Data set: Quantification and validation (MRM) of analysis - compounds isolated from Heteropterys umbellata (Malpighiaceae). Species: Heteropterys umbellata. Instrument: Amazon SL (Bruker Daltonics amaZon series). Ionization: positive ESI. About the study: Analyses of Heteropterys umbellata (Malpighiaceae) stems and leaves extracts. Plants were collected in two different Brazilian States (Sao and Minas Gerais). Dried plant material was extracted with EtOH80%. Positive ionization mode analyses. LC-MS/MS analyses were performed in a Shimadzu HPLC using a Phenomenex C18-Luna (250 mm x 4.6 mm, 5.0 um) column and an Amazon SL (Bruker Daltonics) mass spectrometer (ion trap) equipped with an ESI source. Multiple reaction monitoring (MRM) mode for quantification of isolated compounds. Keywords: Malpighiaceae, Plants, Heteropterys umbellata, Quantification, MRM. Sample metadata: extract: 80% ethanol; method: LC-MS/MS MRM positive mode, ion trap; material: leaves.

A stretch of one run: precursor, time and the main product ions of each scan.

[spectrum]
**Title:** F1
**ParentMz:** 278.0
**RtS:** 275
276.1(28) | 278.0(100) | 278.2(4)

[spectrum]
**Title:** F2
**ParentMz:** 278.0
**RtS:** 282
276.1(25) | 276.4(6) | 278.0(100) | 278.2(23)

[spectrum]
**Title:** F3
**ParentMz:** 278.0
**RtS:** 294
276.1(57) | 278.0(100) | 278.1(6)

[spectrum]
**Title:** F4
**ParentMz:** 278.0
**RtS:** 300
276.1(49) | 277.9(100)

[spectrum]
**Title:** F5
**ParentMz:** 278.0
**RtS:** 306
276.1(38) | 277.9(100)

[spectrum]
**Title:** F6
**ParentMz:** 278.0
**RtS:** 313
276.0(10) | 276.2(7) | 277.6(11) | 277.9(100)

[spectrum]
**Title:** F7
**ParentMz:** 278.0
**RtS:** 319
276.0(11) | 277.6(12) | 278.0(100)

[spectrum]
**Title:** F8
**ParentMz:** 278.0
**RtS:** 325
277.0(29) | 277.2(4) | 278.0(100) | 278.2(28)

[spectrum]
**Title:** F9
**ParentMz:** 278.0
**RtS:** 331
276.0(30) | 277.6(11) | 277.9(100) | 278.2(40)

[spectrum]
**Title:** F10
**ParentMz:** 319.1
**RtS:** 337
317.1(100) | 319.0(11)

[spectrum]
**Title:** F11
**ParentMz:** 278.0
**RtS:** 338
273.7(9) | 276.0(13) | 277.6(5) | 278.0(100)

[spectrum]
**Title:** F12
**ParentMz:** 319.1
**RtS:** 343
317.1(100) | 319.0(11)

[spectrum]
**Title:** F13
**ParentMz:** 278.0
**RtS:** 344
273.7(10) | 276.0(12) | 276.3(8) | 278.0(100) | 278.3(3)

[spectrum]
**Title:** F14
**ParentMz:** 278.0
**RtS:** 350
276.0(24) | 276.3(16) | 277.9(100) | 278.1(14) | 278.2(7)

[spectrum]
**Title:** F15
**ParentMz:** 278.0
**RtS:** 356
276.3(9) | 278.0(100)

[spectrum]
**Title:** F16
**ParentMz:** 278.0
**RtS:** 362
276.3(9) | 278.0(100)

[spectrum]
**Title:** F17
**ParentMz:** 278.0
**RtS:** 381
276.2(21) | 278.0(100) | 278.2(8)

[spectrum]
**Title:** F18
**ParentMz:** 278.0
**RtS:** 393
276.1(11) | 277.9(100) | 278.1(28) | 278.4(8)

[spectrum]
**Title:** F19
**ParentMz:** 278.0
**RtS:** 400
275.5(4) | 276.1(23) | 276.5(7) | 277.9(100) | 278.1(16) | 278.4(12)

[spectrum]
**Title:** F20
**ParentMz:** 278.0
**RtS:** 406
275.5(3) | 275.9(30) | 276.5(6) | 277.9(100) | 278.2(12)

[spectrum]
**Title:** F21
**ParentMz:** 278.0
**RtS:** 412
275.9(18) | 277.9(100) | 278.2(38)

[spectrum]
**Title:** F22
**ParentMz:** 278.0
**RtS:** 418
276.8(14) | 277.2(25) | 277.9(100) | 278.2(17)

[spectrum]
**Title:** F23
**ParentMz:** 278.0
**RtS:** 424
249.1(2) | 278.0(100) | 278.2(1)

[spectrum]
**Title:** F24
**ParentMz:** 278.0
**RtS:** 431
249.1(2) | 273.8(6) | 276.0(11) | 278.0(100)

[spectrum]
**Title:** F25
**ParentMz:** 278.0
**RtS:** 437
273.8(11) | 276.0(20) | 278.0(100) | 278.1(13)

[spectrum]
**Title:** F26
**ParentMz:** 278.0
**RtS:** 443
276.3(3) | 278.0(100)

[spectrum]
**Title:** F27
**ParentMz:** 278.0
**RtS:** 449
276.3(2) | 278.0(100) | 278.2(81)

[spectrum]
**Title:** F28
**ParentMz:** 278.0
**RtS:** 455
276.2(23) | 278.0(100) | 278.2(49)

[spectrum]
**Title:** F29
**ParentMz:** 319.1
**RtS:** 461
317.1(100) | 319.0(11)

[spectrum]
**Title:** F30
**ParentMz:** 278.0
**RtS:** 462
276.2(28) | 278.0(100) | 278.1(15)

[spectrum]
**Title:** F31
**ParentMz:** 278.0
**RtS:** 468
277.0(94) | 278.0(100) | 278.2(7)

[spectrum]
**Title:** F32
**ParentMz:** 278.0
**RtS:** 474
276.0(3) | 278.0(100) | 278.2(13)

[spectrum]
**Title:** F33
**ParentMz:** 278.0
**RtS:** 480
276.0(5) | 278.0(100) | 278.2(14)

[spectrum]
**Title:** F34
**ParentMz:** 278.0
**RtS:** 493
275.9(5) | 276.3(9) | 278.0(100)

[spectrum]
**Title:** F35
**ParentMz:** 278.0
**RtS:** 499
276.6(4) | 277.0(52) | 277.2(18) | 278.0(100)

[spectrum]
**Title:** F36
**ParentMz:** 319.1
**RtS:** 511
317.0(11) | 319.1(100)

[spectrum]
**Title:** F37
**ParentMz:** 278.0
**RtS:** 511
276.1(6) | 278.0(100)

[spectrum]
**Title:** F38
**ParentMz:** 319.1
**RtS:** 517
317.0(14) | 319.1(100)

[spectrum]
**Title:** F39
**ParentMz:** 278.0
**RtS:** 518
276.1(21) | 278.0(100) | 278.3(2)

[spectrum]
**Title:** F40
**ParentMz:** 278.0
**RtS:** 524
276.1(31) | 278.1(100) | 278.3(2)
